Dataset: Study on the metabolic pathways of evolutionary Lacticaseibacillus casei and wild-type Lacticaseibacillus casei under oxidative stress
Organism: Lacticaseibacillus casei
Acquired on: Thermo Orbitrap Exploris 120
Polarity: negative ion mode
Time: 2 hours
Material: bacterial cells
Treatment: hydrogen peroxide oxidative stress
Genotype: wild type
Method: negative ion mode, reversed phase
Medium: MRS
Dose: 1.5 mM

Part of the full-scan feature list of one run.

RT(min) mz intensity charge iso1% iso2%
0.58 748.9521 2.4e6 1 16 16
0.58 856.7561 2.4e6 1 25 24
0.58 732.9780 2.0e6 - - -
0.58 816.9392 1.6e6 - - -
0.58 924.7439 1.5e6 - - -
0.58 908.7697 1.5e6 1 28 34
0.58 656.8855 1.4e6 - - -
0.58 736.9179 1.4e6 - - -
0.58 892.7949 1.3e6 - - -
0.58 832.9150 1.2e6 - - -
0.58 808.8340 1.1e6 - - -
0.58 722.7798 1.0e6 - - -
0.58 722.8251 1.0e6 - - -
0.58 724.8729 9.9e5 - - -
0.58 900.9028 9.7e5 - - -
0.58 884.9281 9.5e5 - - -
0.58 654.7928 9.2e5 - - -
0.58 976.7579 9.0e5 - - -
0.58 441.9859 8.7e5 - - -
0.58 717.0035 8.6e5 - - -
0.58 752.8883 8.4e5 - - -
0.58 806.7880 8.4e5 - - -
0.58 842.7819 8.2e5 - - -
0.58 509.9733 7.8e5 - - -
0.58 738.7999 7.8e5 - - -
0.58 327.9931 7.5e5 - - -
0.58 956.8519 7.3e5 - - -
0.58 661.9216 7.1e5 - - -
0.58 820.8764 6.9e5 - - -
0.58 940.7157 6.6e5 - - -
0.58 868.9534 6.4e5 - - -
0.58 790.8152 6.1e5 - - -
0.58 748.8334 5.9e5 - - -
0.58 395.9800 5.8e5 - - -
0.58 806.7416 5.8e5 - - -
0.58 952.9160 5.7e5 - - -
0.58 712.9120 5.5e5 - - -
0.58 662.8270 5.3e5 - - -
0.58 366.8677 5.2e5 - - -
0.58 698.9375 5.0e5 - - -
0.58 589.1343 4.5e5 - - -
0.58 742.8490 4.4e5 - - -
0.58 544.9896 3.4e6 1 18 14
0.58 477.0020 3.3e6 - - -
0.58 720.7814 3.1e6 - - -
0.58 652.7936 2.7e6 - - -
0.58 584.8061 2.4e6 - - -
0.58 364.8697 2.3e6 - - -
0.58 696.9380 1.7e6 - - -
0.58 628.9511 1.7e6 - - -
0.58 764.9261 1.5e6 1 32 37
0.58 872.7292 1.3e6 - - -
0.58 804.7430 1.2e6 - - -
0.58 730.8133 1.1e6 - - -
0.58 736.7556 9.7e5 - - -
0.58 764.8071 8.6e5 - - -
0.58 780.8994 7.4e5 - - -
0.58 992.7305 6.9e5 - - -
0.58 798.8014 6.6e5 - - -
0.58 832.7964 6.4e5 - - -
0.58 238.0236 6.0e5 - - -
0.58 448.8313 5.7e5 - - -
0.58 836.8497 5.6e5 - - -
0.58 916.8750 5.6e5 - - -
0.58 968.8869 5.3e5 - - -
0.58 876.8219 4.8e5 - - -
0.58 760.8740 4.2e5 - - -
0.59 196.9470 3.2e6 - - -
0.59 409.0145 2.3e6 - - -
0.59 516.8186 2.0e6 - - -
0.59 560.9639 1.3e6 - - -
0.59 586.8055 7.5e5 - - -
0.59 492.9761 7.3e5 - - -
0.59 848.8898 6.4e5 - - -
0.59 296.8825 6.0e5 - - -
0.59 282.9065 5.0e5 - - -
0.59 518.8174 4.8e5 - - -
0.59 390.9012 3.3e6 - - -
0.59 558.8242 3.2e6 - - -
0.59 131.0826 3.1e6 - - -
0.59 506.8107 2.7e6 - - -
0.59 626.8114 2.5e6 - - -
0.59 574.7982 2.5e6 - - -
0.59 542.8502 2.4e6 - - -
0.59 642.7857 2.1e6 - - -
0.59 335.1572 2.1e6 - - -
0.59 438.8231 1.8e6 - - -
0.59 458.8885 1.7e6 - - -
0.59 648.7937 1.4e6 - - -
0.59 610.8375 1.3e6 - - -
0.59 466.9937 1.3e6 - - -
0.59 534.9817 1.2e6 - - -
0.59 590.7719 1.2e6 - - -
0.59 664.7684 1.2e6 - - -
0.59 341.0271 1.0e6 - - -
0.59 658.7598 9.6e5 - - -
0.59 618.9433 9.3e5 - - -
0.59 550.9556 8.8e5 - - -
0.59 602.9690 8.5e5 - - -
0.59 403.1447 8.1e5 - - -
0.59 526.8756 8.0e5 - - -
0.59 632.8200 7.1e5 - - -
0.59 451.0201 6.5e5 - - -
0.59 347.2161 6.2e5 - - -
0.59 519.0074 5.8e5 - - -
0.59 600.7817 5.4e5 - - -
0.59 479.0005 4.7e5 - - -
0.60 286.8743 3.1e6 - - -
0.60 377.0246 2.1e6 - - -
0.60 178.0722 2.1e6 - - -
0.60 458.8468 1.6e6 - - -
0.60 445.0123 1.6e6 - - -
0.60 307.9977 1.6e6 - - -
0.60 370.8354 1.4e6 - - -
0.60 474.8210 1.4e6 - - -
0.60 300.9320 1.2e6 - - -
0.60 429.0379 1.2e6 - - -
0.60 391.9588 1.2e6 - - -
0.60 186.9390 1.1e6 - - -
0.60 564.7902 1.0e6 - - -
0.60 323.9717 9.7e5 - - -
0.60 240.0102 9.7e5 - - -
0.60 542.8090 9.3e5 - - -
0.60 442.8727 7.5e5 - - -
0.60 272.8981 6.4e5 - - -
0.60 383.0326 5.8e5 - - -
0.60 418.9713 5.7e5 - - -
0.60 361.0506 3.1e6 - - -
0.60 368.8773 2.7e6 - - -
0.60 390.8592 2.6e6 - - -
0.60 352.9033 2.3e6 - - -
0.60 186.0386 2.1e6 - - -
0.60 291.9818 1.7e6 - - -
0.60 306.8980 1.7e6 - - -
0.60 309.0374 1.6e6 - - -
0.60 237.9736 1.5e6 - - -
0.60 322.8720 1.5e6 - - -
0.60 374.8853 1.5e6 - - -
0.60 406.8334 1.4e6 - - -
0.60 214.9340 7.5e5 - - -
0.60 496.8027 6.4e5 - - -
0.60 350.9823 6.2e5 - - -
0.60 300.1290 6.1e5 - - -
0.60 436.8656 5.2e5 - - -
0.61 74.0247 2.7e6 - - -
0.61 404.8748 1.7e6 - - -
0.61 266.9053 1.6e6 - - -
0.61 442.8308 1.6e6 - - -
0.61 145.0619 9.9e5 - - -
0.61 428.9968 9.3e5 - - -
0.61 502.9333 5.3e5 - - -
0.61 489.0173 3.1e6 - - -
0.61 202.0833 2.5e6 - - -
0.61 205.0830 2.5e6 - - -
0.61 345.0203 2.5e6 - - -
0.61 385.9636 2.0e6 - - -
0.61 281.9788 1.7e6 - - -
0.61 161.0568 1.5e6 - - -
0.61 232.0939 1.5e6 - - -
0.61 319.1259 1.1e6 - - -
0.61 188.0677 1.1e6 - - -
0.61 114.0197 6.9e5 - - -
0.61 368.8353 6.1e5 - - -
0.62 229.0231 3.1e6 - - -
0.62 548.8156 3.1e6 - - -
0.62 369.0580 2.9e6 - - -
0.62 363.9814 2.8e6 - - -
0.62 293.0990 2.0e6 - - -
0.62 668.7738 2.0e6 - - -
0.62 558.0611 1.7e6 - - -
0.62 586.9938 1.6e6 - - -
0.62 296.8948 1.5e6 - - -
0.62 236.0777 1.4e6 - - -
0.62 162.0409 1.4e6 - - -
0.62 160.0617 8.5e5 - - -
0.62 174.0885 6.0e5 - - -
0.62 386.1303 2.6e6 - - -
0.62 391.0759 2.6e6 - - -
0.62 246.0732 2.6e6 - - -
0.62 565.0120 2.4e6 - - -
0.62 171.0064 2.2e6 - - -
0.62 102.0560 2.1e6 - - -
0.62 392.0601 1.9e6 - - -
0.62 242.0798 1.7e6 - - -
0.62 124.0073 1.7e6 - - -
0.62 182.0128 1.7e6 - - -
0.62 312.0255 1.7e6 - - -
0.62 258.0385 1.6e6 - - -
0.62 608.8358 1.4e6 - - -
0.62 656.0381 1.4e6 - - -
0.62 176.0564 1.3e6 - - -
0.62 494.9683 1.2e6 - - -
0.62 487.1773 1.1e6 - - -
0.62 115.0037 1.0e6 - - -
0.62 344.0498 1.0e6 - - -
0.62 221.9844 9.7e5 - - -
0.62 171.0411 8.6e5 - - -
0.63 280.1038 2.9e6 - - -
0.63 488.1619 2.2e6 - - -
0.63 272.0652 2.2e6 - - -
0.63 164.0387 2.0e6 - - -
0.63 292.0723 1.9e6 - - -
0.63 322.0546 1.9e6 - - -
0.63 701.1908 1.7e6 - - -
0.63 184.9857 1.5e6 - - -
0.63 175.0724 1.3e6 - - -
0.63 549.1673 1.2e6 - - -
0.63 269.0879 1.1e6 - - -
0.63 424.0854 1.1e6 - - -
0.63 273.0494 9.8e5 - - -
0.63 260.0259 9.0e5 - - -
0.63 114.0278 8.0e5 - - -
0.63 239.0343 7.4e5 - - -
0.63 300.0489 1.5e6 - - -
0.63 634.0556 1.3e6 - - -
0.63 357.1039 1.3e6 - - -
0.63 341.9994 1.1e6 - - -
0.63 474.1465 7.2e5 - - -
0.64 453.1018 3.1e6 - - -
0.64 142.9751 2.5e6 - - -
0.64 648.0025 1.6e6 - - -
0.64 287.0286 1.5e6 - - -
0.64 85.0295 1.4e6 - - -
0.64 327.0935 1.4e6 - - -
0.64 358.0656 1.4e6 - - -
0.64 460.0625 1.4e6 - - -
0.64 331.0882 1.4e6 - - -
0.64 264.1087 1.1e6 - - -
0.64 446.0471 1.1e6 - - -
0.64 378.0986 8.6e5 - - -
0.64 243.0180 8.4e5 - - -
0.64 539.1386 3.4e6 - - -
0.64 233.0780 2.9e6 - - -
0.64 129.0193 2.9e6 - - -
0.64 424.0683 2.8e6 - - -
0.64 410.0024 2.6e6 - - -
0.64 292.0440 2.0e6 - - -
0.64 605.9565 1.9e6 - - -
0.64 326.0914 1.4e6 - - -
0.64 558.0385 1.3e6 - - -
0.64 95.0138 1.1e6 - - -
0.64 627.9386 1.1e6 - - -
0.64 454.9762 7.6e5 - - -
0.65 152.9959 3.3e6 - - -
0.65 229.0120 2.7e6 - - -
0.65 294.9279 1.7e6 - - -
0.65 307.0452 1.7e6 - - -
0.65 486.1243 1.7e6 - - -
0.65 326.9889 8.4e5 - - -
0.65 190.0720 6.2e5 - - -
0.65 304.0439 3.2e6 - - -
0.65 285.0189 3.0e6 1 29 -
0.65 301.0441 2.9e6 - - -
0.65 345.1038 2.6e6 - - -
0.65 754.1857 2.5e6 - - -
0.65 361.0989 2.4e6 - - -
0.65 297.0397 2.1e6 - - -
0.65 488.8772 2.0e6 - - -
0.65 398.0986 1.9e6 - - -
0.65 387.0717 1.9e6 - - -
0.65 797.0925 1.8e6 - - -
0.65 925.2438 1.8e6 - - -
0.65 260.0889 1.8e6 - - -
0.65 242.0437 1.7e6 - - -
0.65 673.1596 1.4e6 - - -
0.65 541.1367 1.4e6 - - -
0.65 239.0773 1.2e6 - - -
0.65 99.0088 1.1e6 - - -
0.65 504.0529 1.1e6 - - -
0.65 159.0300 9.1e5 - - -
0.65 413.0741 9.0e5 - - -
0.65 391.1100 8.5e5 - - -
0.65 368.0879 3.4e6 - - -
0.65 338.0779 2.9e6 - - -
0.65 365.1203 1.8e6 - - -
0.65 331.0543 1.8e6 - - -
0.65 315.0935 1.5e6 - - -
0.65 90.0277 1.4e6 - - -
0.65 432.1022 1.3e6 - - -
0.65 182.9970 1.3e6 - - -
0.65 388.1474 1.2e6 - - -
0.65 429.1027 1.1e6 - - -
0.65 359.1193 8.2e5 - - -
0.65 803.1737 7.7e5 - - -
0.66 397.0793 3.0e6 - - -
0.66 484.0975 2.3e6 - - -
0.66 328.0347 1.9e6 - - -
0.66 405.0915 1.4e6 - - -
0.66 473.0928 1.4e6 - - -
0.66 499.9885 1.4e6 - - -
0.66 879.1788 1.4e6 - - -
0.66 268.9832 1.1e6 - - -
0.66 247.0582 1.1e6 - - -
0.66 192.0514 1.0e6 - - -
0.66 463.0975 1.0e6 - - -
0.66 137.9867 9.8e5 - - -
0.66 367.0688 3.2e6 - - -
0.66 300.0396 3.1e6 - - -
0.66 309.0634 2.9e6 - - -
0.66 185.0222 2.8e6 - - -
0.66 154.9751 2.7e6 - - -
0.66 781.2015 2.5e6 - - -
0.66 159.9653 2.4e6 - - -
0.66 526.8329 2.3e6 - - -
0.66 290.0995 2.2e6 - - -
0.66 291.0123 2.0e6 - - -
0.66 672.9956 1.9e6 - - -
0.66 507.1567 1.8e6 - - -
0.66 506.0461 1.6e6 - - -
0.66 388.0762 1.6e6 - - -
0.66 733.0165 1.6e6 - - -
0.66 604.0236 1.4e6 - - -
0.66 122.9757 1.3e6 - - -
0.66 250.9728 1.3e6 - - -
0.66 80.9748 1.2e6 - - -
0.66 274.8496 1.2e6 - - -
0.66 197.0222 1.1e6 - - -
0.66 366.1090 9.5e5 - - -
0.66 440.0619 8.8e5 - - -
0.66 396.0827 8.3e5 - - -
0.66 204.0514 8.3e5 - - -
0.66 213.0073 8.1e5 - - -
0.66 428.1191 8.0e5 - - -
0.66 175.0249 6.9e5 - - -
0.66 365.0503 6.8e5 - - -
0.66 83.0138 4.3e5 - - -
0.67 180.0337 3.2e6 - - -
0.67 233.0068 2.8e6 - - -
0.67 754.9993 2.8e6 - - -
0.67 213.0172 2.5e6 - - -
0.67 247.0937 2.3e6 - - -
0.67 341.1087 2.1e6 - - -
0.67 351.0732 1.8e6 - - -
0.67 575.0179 1.5e6 - - -
0.67 375.1150 1.4e6 - - -
0.67 253.0137 1.3e6 - - -
0.67 236.0776 1.2e6 - - -
0.67 259.8082 1.1e6 - - -
0.67 318.0597 1.1e6 - - -
0.67 347.1207 9.7e5 - - -
0.67 267.0724 9.1e5 - - -
0.67 565.0119 9.1e5 - - -
0.67 646.7916 9.0e5 - - -
0.67 770.9725 9.0e5 - - -
0.67 366.0722 8.9e5 - - -
0.67 225.0560 8.3e5 - - -
0.67 275.0443 8.2e5 - - -
0.67 155.0020 6.8e5 - - -
0.67 624.8095 6.1e5 - - -
0.67 414.8865 5.9e5 - - -
0.67 381.0845 2.9e6 - - -
0.67 138.9707 2.9e6 - - -
0.67 323.0793 2.7e6 - - -
0.67 270.0290 2.6e6 - - -
0.67 337.0584 2.4e6 - - -
0.67 257.8112 1.7e6 - - -
0.67 450.8389 1.6e6 - - -
0.67 630.8177 1.4e6 - - -
0.67 231.0278 1.2e6 - - -
0.67 224.0236 9.0e5 - - -
0.67 352.8615 9.0e5 - - -
0.67 265.0135 8.2e5 - - -
0.67 532.9246 7.3e5 - - -
0.67 441.0725 7.2e5 - - -
0.67 379.0683 6.4e5 - - -
0.67 254.9816 6.1e5 - - -
0.68 154.9283 3.2e6 - - -
0.68 118.9986 2.8e6 - - -
0.68 199.8051 2.2e6 - - -
0.68 336.8881 1.9e6 - - -
0.68 346.0447 1.4e6 - - -
0.68 261.0729 1.3e6 - - -
0.68 497.0445 1.3e6 - - -
0.68 92.9280 1.1e6 - - -
0.68 321.0634 1.1e6 - - -
0.68 170.9022 1.0e6 - - -
0.68 256.0594 9.8e5 - - -
0.68 336.0615 9.1e5 - - -
0.68 404.1048 8.9e5 - - -
0.68 94.9251 8.8e5 - - -
0.68 348.1044 7.8e5 - - -
0.68 202.0834 7.2e5 - - -
0.68 499.0422 6.9e5 - - -
0.68 187.0195 5.7e5 - - -
0.68 212.0331 4.8e5 - - -
0.68 269.0448 4.7e5 - - -
0.68 373.0654 4.6e5 - - -
0.68 413.1089 3.2e6 - - -
0.68 354.1071 2.4e6 - - -
0.68 285.0829 2.1e6 - - -
0.68 275.0885 1.7e6 - - -
0.68 293.0686 1.6e6 - - -
0.68 232.8931 1.3e6 - - -
0.68 247.0404 1.2e6 - - -
0.68 363.0717 1.1e6 - - -
0.68 511.0846 8.6e5 - - -
0.68 325.0447 8.0e5 - - -
0.68 279.0529 8.0e5 - - -
0.68 215.1038 7.3e5 - - -
0.69 372.0832 3.1e6 - - -
